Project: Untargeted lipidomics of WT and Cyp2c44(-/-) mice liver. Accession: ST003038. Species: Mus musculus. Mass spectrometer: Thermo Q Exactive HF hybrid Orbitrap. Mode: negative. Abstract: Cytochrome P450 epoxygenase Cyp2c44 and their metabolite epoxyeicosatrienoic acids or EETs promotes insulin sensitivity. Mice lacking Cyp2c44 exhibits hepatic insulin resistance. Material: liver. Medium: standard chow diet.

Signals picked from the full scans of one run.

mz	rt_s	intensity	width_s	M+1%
214.6314	493	4.3e5	6	-
220.8843	493	4.2e5	7	17
220.8911	493	3.2e5	7	-
214.6379	493	3.2e5	6	-
780.5222	493	2.9e5	7	-
1596.0157	493	2.8e5	9	65
221.1351	493	2.4e5	7	-
1492.0395	493	2.2e5	5	81
830.4627	493	2.0e5	10	-
1540.0377	493	1.9e5	5	-
221.1419	493	1.6e5	6	-
909.5507	494	1.1e6	7	44
1518.0533	494	9.2e5	5	88
770.5060	494	7.8e5	5	-
206.6409	494	6.0e5	5	-
295.2284	494	4.7e5	7	21
816.5313	494	3.9e5	5	59
300.9670	494	3.7e5	11	-
623.5614	494	3.5e5	5	41
1544.0636	494	3.3e5	8	-
877.0454	494	2.9e5	6	-
806.5365	494	2.5e5	5	-
677.6065	494	2.2e5	5	-
903.6008	494	2.1e5	3	-
821.6849	494	2.0e5	6	-
565.5194	494	1.8e5	6	-
925.5068	494	1.1e5	5	-
619.5669	495	1.3e6	5	39
748.4927	495	1.2e6	9	49
814.5554	495	9.0e5	3	-
719.4883	495	6.8e5	5	-
621.5823	495	6.3e5	3	-
439.4159	495	4.4e5	8	30
686.4774	495	4.1e5	6	-
637.5762	495	3.5e5	5	43
663.5943	495	3.1e5	5	-
691.6249	495	1.9e5	5	-
645.4531	495	1.6e5	5	-
219.1447	496	2.1e5	7	-
776.5191	496	1.9e5	8	-
